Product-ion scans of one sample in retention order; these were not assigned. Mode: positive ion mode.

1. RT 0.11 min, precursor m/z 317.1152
strong (>30%): 256.9638 317.1144
medium (5-30%): 98.9766 214.9544
weak (<5%): 59.0621 136.9317 136.9382 152.9129 154.9323 170.9348 215.9563 216.9519 257.0301 257.2678 257.9715 258.2518 261.1112 264.2418 274.9726 274.9901 282.2438 282.2578 300.2494 300.2643

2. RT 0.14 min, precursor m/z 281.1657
strong (>30%): 149.0230 150.0270 151.0284
medium (5-30%): 121.0293 206.0900 207.0923 281.1661
weak (<5%): 57.0722 93.0329 94.0358 98.9757 122.0329 123.0302 158.9935 203.0487 205.0885

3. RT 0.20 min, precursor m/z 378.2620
strong (>30%): 100.1096 256.9563 257.9596
medium (5-30%): 83.0828 88.1107 214.9467 218.0488 255.9743 258.9543 262.0384 276.9164 279.0815 318.0212 361.2115 361.2943
weak (<5%): 55.0546 98.9739 154.9322 217.0492 256.9887 273.9761 275.0074 317.9626 317.9857 343.2127 343.2378 361.1750 361.2466

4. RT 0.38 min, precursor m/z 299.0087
strong (>30%): 135.0028 299.0094
medium (5-30%): 187.0004 217.0056 217.0814
weak (<5%): 104.9921 130.9399 217.0409 217.1044 239.0179 239.0802 243.0661

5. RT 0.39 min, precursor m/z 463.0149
strong (>30%): 135.0028 299.0095 463.0177
medium (5-30%): 217.0060 217.0818 381.0876
weak (<5%): 104.9932 186.9941 217.0492 269.0022 299.0875 299.1231 402.9413 410.9185

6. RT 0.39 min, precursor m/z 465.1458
strong (>30%): 301.1419
medium (5-30%): 104.9929 186.9955 465.1480
weak (<5%): 301.2093 322.9705 383.0901 404.9576

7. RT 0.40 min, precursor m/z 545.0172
strong (>30%): 135.0020 299.0096 463.0130 545.0170
medium (5-30%): 186.9947 217.0851 268.9993 381.0077 381.0826 433.0124 463.0815 484.9315
weak (<5%): 104.9926 217.0043 267.1170 267.1523 298.0649 299.0784 301.1375 351.0093 402.9388 462.9787 463.1365 466.9145 484.9747 484.9920 485.0157 492.9297

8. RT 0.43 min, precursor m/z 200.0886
strong (>30%): 98.9755
medium (5-30%): 54.9880 140.0018 158.9945 159.0316 200.0906
weak (<5%): 56.9685 71.9521 140.1033 158.9585 165.0874 183.1367

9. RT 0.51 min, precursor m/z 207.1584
strong (>30%): 73.0669 147.1149
medium (5-30%): 59.0510 89.0591 131.1095 133.0856 149.0948 151.0972 189.1338
weak (<5%): 91.0533 99.0435 105.0685

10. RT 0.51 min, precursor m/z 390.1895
strong (>30%): 105.0712 106.0735 355.2841 390.1859
medium (5-30%): 88.1151 107.0774 270.1347 286.8825 348.9900 373.2043 373.2526
weak (<5%): 114.0942 122.0621 122.0714 128.9500 157.0471 247.9547 355.2059

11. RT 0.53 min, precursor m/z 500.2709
strong (>30%): 387.1804 500.2656
medium (5-30%): 88.1140 105.0704 121.0642 267.1245
weak (<5%): 113.0717 113.1089 114.0970 129.0531 147.0640 203.1715 281.1037 369.1721 409.1478 440.0914 440.1147 465.3560 483.3134 483.3586

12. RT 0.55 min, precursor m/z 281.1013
strong (>30%): 149.0233 150.0263 151.0284
medium (5-30%): 119.0489 121.0290 206.0905 207.0931 281.1002
weak (<5%): 57.0732 65.0409 66.0459 91.0585 93.0342 98.9755 100.9708 107.0849 122.0309 123.0310 135.0841 158.9969 160.9924 193.0968 205.0871 221.0212 221.1543 246.1448 263.1652 263.1812

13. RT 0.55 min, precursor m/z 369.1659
strong (>30%): 369.1690
medium (5-30%): 105.0719 301.1422
weak (<5%): 79.0533 81.0333 88.1161 89.1104 89.1138 119.0500 129.0485 129.0663 142.0706 143.0818 145.0596 147.0733 157.0979 159.0799 164.9501 205.0874 221.0085 236.9377 266.9767 282.2153 301.1318 308.9665 308.9867 350.8877 352.2506

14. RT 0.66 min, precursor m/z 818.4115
strong (>30%): 415.2105 432.2370 818.4091
medium (5-30%): 119.0855 387.1795 404.2081
weak (<5%): 105.0721 135.0789 147.0618 267.1250 281.1399 295.1191 397.2058

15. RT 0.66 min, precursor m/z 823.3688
strong (>30%): 437.1936 823.3644
medium (5-30%): 409.1609

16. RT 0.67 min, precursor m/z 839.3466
strong (>30%): 453.1679
medium (5-30%): 425.1392 839.3481
weak (<5%): 409.1606 776.9826 777.5964

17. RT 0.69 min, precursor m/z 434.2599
strong (>30%): 417.2191
medium (5-30%): 119.0854 120.0892 135.0819 136.0850
weak (<5%): 107.0852 108.0900 121.0929 137.0864 281.1389 282.1441 283.1437 399.2123 416.2132

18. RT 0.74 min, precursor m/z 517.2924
strong (>30%): 102.1287 103.0876
medium (5-30%): 59.0627 86.0616 103.1313 119.0848 135.0803 219.1478 281.1455 301.1435 374.9388 396.9028 415.2157 417.2160 456.9286 456.9488
weak (<5%): 60.0467 111.0883 397.1292 457.9178 498.9392

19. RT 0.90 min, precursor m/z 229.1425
strong (>30%): 86.0158 127.9537 212.1161 212.1770 229.1423
medium (5-30%): 54.9426 91.0566 95.9656 115.9697

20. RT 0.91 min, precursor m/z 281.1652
strong (>30%): 149.0233 150.0267 151.0285
medium (5-30%): 206.0907 207.0901 281.1656
weak (<5%): 65.0389 93.0324 98.9722 98.9799 100.9788 121.0259 122.0339 123.0332 135.0862 152.1488 180.9697 181.0532 203.0495 205.0835

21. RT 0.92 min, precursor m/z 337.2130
strong (>30%): 59.0627 337.2125
medium (5-30%): 279.0921
weak (<5%): 59.0827 196.9473 201.0515 214.9851 216.9491 250.1279 320.2142

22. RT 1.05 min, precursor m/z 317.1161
strong (>30%): 256.9647 317.1138
medium (5-30%): 98.9750 196.9441 257.9597 281.2655 282.2535 299.1665
weak (<5%): 88.1113 154.9293 196.9871 197.9426 214.9562 216.9461 250.1974 256.2677 257.1904 257.9762 257.9969 274.2775 274.9690 281.1940 298.9507 299.2300 300.2294 300.2570 300.2751 302.1719

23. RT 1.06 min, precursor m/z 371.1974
strong (>30%): 59.0623 371.1960
medium (5-30%): 111.0434 129.0549 147.0634 166.9534 259.1888 268.2634 268.9812 274.2711 275.2746 308.9621 354.2784 354.3369
weak (<5%): 88.1137 101.0571 109.1059 241.1702 241.1900 266.9315 266.9905 268.9617 270.0339 271.9425 308.9256 311.1922 353.2896 355.2123

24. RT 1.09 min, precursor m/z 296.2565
strong (>30%): 149.0236
medium (5-30%): 205.0863 279.1599 296.2570
weak (<5%): 57.0729 121.0284

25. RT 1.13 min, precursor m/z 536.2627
strong (>30%): 519.2409 536.2637
medium (5-30%): 105.0702 133.0640 279.1238 399.1851
weak (<5%): 83.0553 111.0431 129.0545 185.0966 281.0528 307.2696 372.9328 381.1656 413.1509 413.9241 414.9527 415.0443 503.0906 519.1330 519.1939 519.3903

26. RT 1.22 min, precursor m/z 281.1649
strong (>30%): 149.0235 150.0265 151.0284
medium (5-30%): 205.0837 206.0894 207.0913 281.1654
weak (<5%): 57.0732 65.0419 66.0447 93.0350 94.0353 98.9754 121.0283 122.0324 123.0288 158.9953 160.9920 221.0558

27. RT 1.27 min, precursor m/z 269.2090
strong (>30%): 269.2097
medium (5-30%): 166.9536 227.1391 251.2003 252.1904
weak (<5%): 71.0868 97.0737 104.9930 109.1048 115.0824 123.0388 126.0195 131.0890 135.1142 147.0787 164.9520 186.9931 194.9594 195.1215 205.1972 208.8899 209.0317 215.1746 227.1058 228.0820 251.1564 251.2253 252.1534

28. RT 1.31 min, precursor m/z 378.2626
strong (>30%): 100.1138 256.9626 257.9710 378.2677
medium (5-30%): 55.0546 59.0625 154.9313 214.9527 218.0588 255.9813 261.0381 262.0528 263.2057 284.9772 318.0054
weak (<5%): 83.0859 88.1140 98.9775 129.0157 217.0486 273.8957 276.9348 279.0964 317.0221 317.9098 318.0237 343.1833 343.2244

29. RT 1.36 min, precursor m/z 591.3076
strong (>30%): 591.3071
medium (5-30%): 59.0627 574.4002
weak (<5%): 89.0600 133.0845 165.0894 177.1163 248.2026 291.2271 292.2345 336.2640 404.2175 447.2603 448.2590 573.3892 589.4316

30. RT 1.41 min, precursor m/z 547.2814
strong (>30%): 547.2797
medium (5-30%): 59.0631 530.3778
weak (<5%): 119.0868 133.0844 177.1120 248.2077 291.2296 292.2359 403.2297 404.2347 530.2627

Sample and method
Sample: material: lipid standards; run type: standard; method: reversed-phase LC-MS QTOF positive mode
Title: Metabolomics Workbench ST000744 - GNPS - Metabolomics of intensive weight management clinic (IWMC) weight loss
Tags: Metabolomics Workbench, ST000744, MS analysis
